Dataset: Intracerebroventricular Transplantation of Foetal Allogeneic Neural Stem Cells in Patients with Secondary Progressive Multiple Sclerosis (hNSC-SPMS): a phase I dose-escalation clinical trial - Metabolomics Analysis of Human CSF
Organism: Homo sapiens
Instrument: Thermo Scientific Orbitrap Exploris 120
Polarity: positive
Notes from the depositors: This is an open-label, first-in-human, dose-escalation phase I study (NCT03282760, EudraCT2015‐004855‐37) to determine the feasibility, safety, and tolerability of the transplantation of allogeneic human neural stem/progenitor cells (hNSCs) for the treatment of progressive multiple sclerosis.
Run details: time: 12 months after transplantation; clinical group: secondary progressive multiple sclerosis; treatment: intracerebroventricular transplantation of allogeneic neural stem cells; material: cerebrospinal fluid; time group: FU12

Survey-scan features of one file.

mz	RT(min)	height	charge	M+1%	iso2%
807.636	2.78	4.1e4	-	-	-
926.173	2.78	4.0e4	-	-	-
575.413	2.79	7.7e5	-	-	-
540.124	2.79	3.9e5	1	41	20
469.314	2.79	3.9e5	1	22	-
629.098	2.79	3.1e5	1	48	-
565.082	2.79	2.8e5	1	42	17
583.093	2.79	1.5e5	-	-	-
383.204	2.79	8.8e4	-	-	-
595.156	2.79	6.9e4	-	-	-
651.080	2.79	6.6e4	-	-	-
820.214	2.79	6.2e4	-	-	-
839.177	2.79	5.3e4	-	-	-
796.622	2.79	3.8e4	-	-	-
523.097	2.79	3.1e5	1	34	28
613.067	2.79	1.4e5	1	48	-
697.076	2.79	9.8e4	1	66	-
549.073	2.79	6.9e4	-	-	-
223.988	2.79	4.8e4	-	-	-
619.440	2.79	2.9e5	1	42	-
406.953	2.79	9.0e4	-	-	-
902.586	2.79	4.3e4	-	-	-
446.120	2.80	7.6e5	-	-	-
429.089	2.80	6.4e5	1	28	17
135.003	2.80	5.3e5	-	-	-
270.978	2.80	3.4e5	-	-	-
171.943	2.80	2.0e5	-	-	-
553.100	2.80	1.7e5	1	41	27
359.029	2.80	1.6e5	-	-	-
218.920	2.80	1.5e5	-	-	-
876.570	2.80	1.3e5	1	51	-
173.941	2.80	1.0e5	-	-	-
761.589	2.80	9.6e4	-	-	-
474.940	2.80	9.2e4	-	-	-
242.925	2.80	8.2e4	-	-	-
503.162	2.80	8.0e4	-	-	-
850.555	2.80	6.5e4	1	70	-
132.987	2.80	6.4e4	-	-	-
141.959	2.80	6.2e4	-	-	-
120.987	2.80	5.5e4	-	-	-
341.018	2.80	5.0e4	-	-	-
338.965	2.80	4.8e4	-	-	-
374.303	2.80	4.8e4	-	-	-
493.202	2.80	4.3e4	-	-	-
542.928	2.80	4.2e4	-	-	-
768.588	2.80	4.0e4	-	-	-
312.326	2.80	3.9e4	-	-	-
390.112	2.80	3.9e4	-	-	-
449.114	2.80	3.9e4	-	-	-
401.075	2.80	7.1e5	1	19	14
415.037	2.80	5.7e5	1	31	19
808.583	2.80	5.3e5	1	49	18
391.091	2.80	5.1e5	1	25	19
447.117	2.80	4.7e5	-	-	-
216.923	2.80	4.4e5	-	-	-
473.115	2.80	4.3e5	1	34	29
467.124	2.80	2.9e5	1	26	-
782.568	2.80	2.8e5	1	45	-
73.047	2.80	2.3e5	-	-	-
447.100	2.80	2.3e5	1	35	22
834.599	2.80	2.2e5	1	33	-
923.195	2.80	1.6e5	1	69	61
535.171	2.80	1.3e5	1	28	-
382.044	2.80	1.1e5	-	-	-
414.107	2.80	9.6e4	-	-	-
326.967	2.80	7.1e4	-	-	-
373.081	2.80	6.6e4	-	-	-
256.962	2.80	6.6e4	-	-	-
147.064	2.80	6.1e4	-	-	-
243.942	2.80	5.0e4	-	-	-
136.048	2.80	5.0e4	-	-	-
833.652	2.80	4.9e4	1	59	-
789.620	2.80	4.7e4	-	-	-
147.066	2.80	4.7e4	-	-	-
107.967	2.80	4.6e4	-	-	-
504.158	2.80	4.4e4	-	-	-
818.604	2.80	3.9e4	-	-	-
83.060	2.81	7.8e5	-	-	-
87.092	2.81	5.2e5	-	-	-
763.084	2.81	2.6e5	1	41	31
576.417	2.81	2.3e5	-	-	-
108.068	2.81	9.9e4	-	-	-
101.071	2.81	9.6e4	-	-	-
835.667	2.81	5.8e4	-	-	-
567.062	2.81	5.6e4	-	-	-
82.053	2.81	5.5e4	-	-	-
711.128	2.81	1.2e5	1	67	51
594.159	2.81	8.6e4	-	-	-
717.078	2.81	6.9e4	-	-	-
319.224	2.81	4.3e4	-	-	-
338.342	2.82	6.5e5	1	26	-
817.214	2.82	6.4e5	-	-	-
570.458	2.82	1.2e5	-	-	-
695.097	2.82	6.7e4	-	-	-
507.084	2.82	4.3e4	-	-	-
119.086	2.82	3.8e4	-	-	-
526.432	2.82	2.4e5	1	31	-
505.087	2.82	1.4e5	-	-	-
713.107	2.82	1.4e5	1	53	24
225.043	2.82	1.1e5	-	-	-
451.340	2.82	6.9e4	-	-	-
710.149	2.82	5.4e4	1	47	-
797.381	2.82	4.1e4	-	-	-
140.068	2.83	3.4e5	-	-	-
770.851	2.83	1.7e5	-	-	-
723.183	2.83	1.7e5	-	-	-
636.131	2.83	1.1e5	-	-	-
488.873	2.83	1.1e5	-	-	-
437.194	2.83	6.9e4	-	-	-
395.277	2.83	4.7e4	-	-	-
367.246	2.83	4.4e4	-	-	-
725.144	2.83	4.2e4	-	-	-
818.214	2.83	3.2e5	1	39	-
239.237	2.83	1.9e5	-	-	-
353.266	2.83	1.7e5	-	-	-
420.885	2.83	1.4e5	-	-	-
234.132	2.83	1.4e5	2	25	-
840.181	2.83	7.3e4	1	83	-
918.153	2.83	4.7e4	-	-	-
575.127	2.83	4.0e4	-	-	-
425.288	2.84	5.3e5	1	21	-
482.405	2.84	3.3e5	1	34	-
593.158	2.84	1.6e5	-	-	-
768.118	2.84	1.0e5	-	-	-
669.175	2.84	5.4e4	-	-	-
420.332	2.84	5.3e4	-	-	-
359.316	2.84	4.3e4	-	-	-
113.071	2.84	7.6e5	-	-	-
124.087	2.84	7.5e5	-	-	-
403.233	2.84	6.8e5	1	23	-
785.147	2.84	3.9e5	1	74	51
716.230	2.84	3.5e5	1	57	43
905.080	2.84	2.2e5	1	71	58
87.092	2.84	2.0e5	-	-	-
876.268	2.84	1.5e5	1	80	-
101.071	2.84	9.2e4	-	-	-
676.865	2.84	8.0e4	-	-	-
770.116	2.84	7.4e4	-	-	-
637.127	2.84	7.2e4	1	61	-
721.185	2.84	4.0e5	1	68	-
438.379	2.84	3.7e5	1	23	-
635.130	2.84	2.3e5	-	-	-
878.285	2.84	2.0e5	-	-	-
727.123	2.84	2.0e5	-	-	-
174.128	2.84	1.3e5	-	-	-
651.125	2.84	1.3e5	-	-	-
350.326	2.84	1.2e5	-	-	-
145.979	2.84	1.1e5	-	-	-
880.283	2.84	1.1e5	-	-	-
781.189	2.84	1.1e5	1	65	-
881.282	2.84	1.0e5	-	-	-
311.256	2.84	9.5e4	-	-	-
598.148	2.84	9.4e4	1	47	-
729.122	2.84	9.4e4	-	-	-
724.183	2.84	8.3e4	-	-	-
88.112	2.84	8.2e4	-	-	-
401.314	2.84	7.9e4	-	-	-
878.190	2.85	3.6e5	-	-	-
394.353	2.85	3.6e5	1	20	-
769.118	2.85	8.2e4	-	-	-
105.954	2.85	1.3e5	-	-	-
315.093	2.86	4.1e5	-	-	-
375.102	2.86	2.7e5	-	-	-
375.095	2.86	7.5e5	-	-	-
224.063	2.86	7.0e5	-	-	-
298.082	2.86	5.4e5	-	-	-
543.102	2.86	5.2e5	-	-	-
150.044	2.86	2.8e5	-	-	-
168.055	2.86	2.7e5	-	-	-
147.064	2.86	2.4e5	-	-	-
300.061	2.86	1.8e5	-	-	-
139.908	2.86	1.8e5	-	-	-
225.043	2.86	1.4e5	-	-	-
241.074	2.86	1.3e5	-	-	-
177.040	2.87	7.3e5	-	-	-
281.052	2.87	7.0e5	-	-	-
617.091	2.87	4.2e5	-	-	-
73.046	2.87	3.2e5	-	-	-
191.071	2.87	2.9e5	-	-	-
671.145	2.87	2.1e5	-	-	-
308.026	2.87	3.7e5	-	-	-
299.079	2.87	3.0e5	-	-	-
282.051	2.87	2.0e5	-	-	-
249.058	2.87	1.8e5	-	-	-
207.033	2.87	1.7e5	-	-	-
357.067	2.88	6.6e5	1	27	-
541.143	2.88	4.1e5	-	-	-
322.078	2.88	3.0e5	-	-	-
174.040	2.88	2.6e5	-	-	-
631.116	2.88	1.7e5	-	-	-
169.052	2.88	1.5e5	-	-	-
577.103	2.88	5.5e5	-	-	-
568.192	2.88	3.4e5	-	-	-
80.037	2.88	2.4e5	-	-	-
540.125	2.88	4.6e5	-	-	-
707.170	2.88	4.4e5	-	-	-
121.966	2.88	4.3e5	-	-	-
247.167	2.88	4.3e5	-	-	-
523.097	2.88	4.0e5	-	-	-
702.864	2.88	3.6e5	-	-	-
815.215	2.88	3.4e5	-	-	-
711.128	2.88	3.2e5	-	-	-
702.214	2.88	2.4e5	-	-	-
608.877	2.88	2.2e5	-	-	-
111.020	2.88	2.2e5	-	-	-
118.086	2.88	2.0e5	-	-	-
69.045	2.88	1.7e5	-	-	-
261.131	2.88	1.1e5	-	-	-
709.149	2.89	7.3e5	-	-	-
80.050	2.89	6.5e5	-	-	-
710.149	2.89	5.7e5	1	69	-
708.170	2.89	3.8e5	1	58	-
480.157	2.89	2.7e5	-	-	-
712.129	2.89	2.7e5	-	-	-
782.568	2.89	2.2e5	-	-	-
770.851	2.89	2.1e5	-	-	-
838.839	2.89	2.1e5	-	-	-
704.193	2.89	1.9e5	-	-	-
488.110	2.89	1.6e5	-	-	-
451.340	2.89	5.2e5	-	-	-
140.068	2.89	3.9e5	-	-	-
727.123	2.89	3.5e5	-	-	-
787.605	2.89	1.7e5	-	-	-
352.898	2.89	1.3e5	-	-	-
729.122	2.89	1.2e5	-	-	-
817.213	2.89	7.4e4	-	-	-
124.087	2.90	2.1e5	-	-	-
906.826	2.90	9.9e4	-	-	-
920.153	2.90	9.5e4	-	-	-
597.202	2.90	5.8e4	-	-	-
813.685	2.90	5.6e4	-	-	-
634.876	2.90	3.4e5	-	-	-
358.244	2.90	1.8e5	-	-	-
761.589	2.90	7.5e4	-	-	-
67.042	2.90	7.1e4	-	-	-
523.383	2.90	5.4e4	2	51	-
223.988	2.90	4.5e4	-	-	-
770.437	2.91	6.6e4	1	57	-
567.892	2.91	5.2e4	-	-	-
188.000	2.91	4.8e4	-	-	-
254.645	2.91	4.3e4	-	-	-
683.544	2.91	3.7e5	1	41	-
421.254	2.91	3.2e5	1	23	-
489.241	2.91	5.0e4	-	-	-
234.132	2.92	1.7e5	-	-	-
358.746	2.92	8.8e4	-	-	-
239.237	2.92	1.3e5	1	18	-
785.147	2.93	6.1e5	1	64	47
727.123	2.93	3.0e5	1	53	39
917.153	2.93	2.6e5	1	76	70
447.100	2.93	1.3e5	1	34	26
651.125	2.93	7.7e4	1	39	33
437.193	2.93	6.2e4	-	-	-
563.125	2.93	6.0e5	1	25	-
355.070	2.93	4.2e5	1	25	19
669.156	2.93	3.7e5	1	62	41
635.130	2.93	2.8e5	1	58	41
355.282	2.93	2.7e5	-	-	-
731.131	2.93	2.6e5	1	50	37
732.225	2.93	1.9e5	1	68	42
781.189	2.93	1.6e5	-	-	-
782.189	2.93	1.5e5	1	48	18
725.123	2.93	1.5e5	1	60	-
299.062	2.93	1.3e5	-	-	-
248.059	2.93	1.3e5	-	-	-
780.192	2.93	8.0e4	-	-	-
598.148	2.93	7.4e4	-	-	-
776.232	2.93	6.7e4	1	58	44
110.522	2.93	5.7e4	-	-	-
373.081	2.93	5.7e4	-	-	-
322.078	2.93	5.7e4	-	-	-
850.555	2.93	4.7e4	-	-	-
783.167	2.93	4.4e4	1	55	-
860.184	2.93	4.1e4	-	-	-
730.209	2.93	4.0e4	-	-	-
121.966	2.94	5.5e5	-	-	-
582.208	2.94	2.7e5	1	39	30
480.157	2.94	2.6e5	1	32	25
608.877	2.94	2.3e5	-	-	-
912.198	2.94	1.8e5	1	85	61
105.954	2.94	1.6e5	-	-	-
627.119	2.94	1.2e5	1	34	-
744.853	2.94	7.9e4	-	-	-
171.149	2.94	7.7e4	-	-	-
100.076	2.94	6.6e4	-	-	-
616.307	2.94	6.4e4	-	-	-
581.114	2.94	6.3e4	-	-	-
630.175	2.94	6.1e4	1	53	-
112.018	2.94	6.1e4	-	-	-
905.080	2.94	4.9e4	1	60	-
432.918	2.94	4.8e4	-	-	-
790.249	2.94	4.7e4	1	69	53
703.867	2.94	4.6e4	-	-	-
193.095	2.94	4.2e4	-	-	-
541.121	2.94	4.0e4	-	-	-
87.092	2.94	4.9e5	-	-	-
575.106	2.94	1.8e5	-	-	-
101.071	2.94	1.7e5	-	-	-
125.071	2.94	8.3e4	-	-	-
101.108	2.94	8.2e4	-	-	-
82.048	2.94	7.0e4	-	-	-
88.076	2.94	6.9e4	-	-	-
100.112	2.94	6.8e4	-	-	-
108.068	2.94	5.8e4	-	-	-
489.106	2.94	4.3e4	-	-	-
153.139	2.94	4.0e4	-	-	-
799.162	2.96	5.0e5	1	59	52
840.158	2.96	1.6e5	1	72	-
633.456	2.96	4.9e4	-	-	-
376.319	2.96	4.1e4	-	-	-
746.155	2.96	3.9e4	1	55	-
145.985	2.96	5.3e5	-	-	-
702.214	2.96	2.8e5	-	-	-
794.207	2.96	2.2e5	-	-	-
795.206	2.96	2.0e5	1	69	43
704.212	2.96	1.2e5	1	33	-
576.106	2.96	7.6e4	-	-	-
630.193	2.96	4.7e4	1	48	-
294.939	2.97	6.3e5	-	-	-
619.099	2.97	5.8e5	1	53	31
614.143	2.97	3.6e5	1	50	33
103.956	2.97	2.6e5	-	-	-
472.902	2.97	2.1e5	-	-	-
597.117	2.97	1.0e5	1	46	25
676.865	2.97	7.8e4	-	-	-
536.166	2.97	4.1e4	-	-	-
141.959	2.97	4.0e4	-	-	-
174.128	2.97	1.4e5	1	15	-
687.167	2.97	1.3e5	1	62	56
589.429	2.97	1.1e5	1	31	-
584.474	2.97	7.6e4	1	33	-
383.204	2.97	6.3e4	-	-	-
577.103	2.97	5.7e4	-	-	-
116.144	2.97	4.2e4	-	-	-
431.068	2.97	4.0e4	-	-	-
703.214	2.97	1.8e5	-	-	-
83.060	2.97	1.3e5	-	-	-
154.990	2.97	7.6e4	-	-	-
173.078	2.97	4.1e4	-	-	-
145.986	2.98	5.5e5	-	-	-
338.342	2.98	1.4e5	-	-	-
170.096	2.98	8.8e4	-	-	-
357.049	2.98	6.1e4	-	-	-
389.112	2.98	5.2e4	-	-	-
429.089	2.98	3.9e5	1	26	19
123.964	2.98	3.1e5	-	-	-
540.447	2.98	1.5e5	1	30	-
685.188	2.98	1.2e5	1	59	45
261.131	2.98	7.2e4	-	-	-
723.361	2.98	6.8e4	-	-	-
247.167	2.99	3.0e5	1	16	-
725.123	2.99	2.4e5	1	53	41
447.100	2.99	2.3e5	1	36	21
545.403	2.99	2.1e5	1	35	-
775.157	2.99	1.8e5	1	62	-
731.131	2.99	1.6e5	1	64	56
732.225	2.99	1.3e5	-	-	-
145.979	2.99	1.0e5	-	-	-
671.154	2.99	7.8e4	1	34	-
184.986	2.99	6.0e4	-	-	-
147.977	2.99	4.6e4	-	-	-
373.081	2.99	4.5e4	-	-	-
799.119	2.99	4.3e4	-	-	-
80.050	2.99	5.9e5	-	-	-
98.512	2.99	2.1e5	-	-	-
69.045	2.99	1.3e5	-	-	-
111.020	2.99	1.3e5	-	-	-
427.221	2.99	5.3e4	-	-	-
109.023	2.99	4.1e4	-	-	-
109.522	2.99	3.9e4	-	-	-
113.071	3.00	4.9e5	-	-	-
124.087	3.00	4.6e5	-	-	-
83.060	3.00	4.0e5	-	-	-
501.377	3.00	3.5e5	1	32	-
87.092	3.00	2.0e5	-	-	-
496.421	3.00	1.5e5	1	29	-
101.071	3.00	1.4e5	-	-	-
256.263	3.00	9.7e4	-	-	-
165.113	3.00	6.3e4	-	-	-
667.177	3.00	5.7e4	-	-	-
636.149	3.00	4.5e4	-	-	-
797.183	3.00	2.4e5	1	61	42
792.228	3.00	8.8e4	1	62	48
573.148	3.00	5.7e4	-	-	-
229.141	3.00	4.8e4	-	-	-
540.890	3.01	2.6e5	-	-	-
777.155	3.01	8.1e4	1	60	-
457.350	3.01	7.5e5	1	28	5
619.099	3.01	3.3e5	1	46	32
452.395	3.01	1.2e5	1	28	-
408.368	3.02	2.2e5	1	20	-
245.226	3.02	6.0e4	-	-	-
391.342	3.02	3.9e4	-	-	-
857.183	3.02	5.4e4	-	-	-
455.334	3.03	1.8e5	1	26	-
695.097	3.03	9.5e4	1	57	41
657.112	3.04	7.4e5	1	51	31
114.074	3.04	7.2e5	1	4	-
523.098	3.04	5.4e5	1	36	23
579.106	3.04	1.5e5	1	49	28
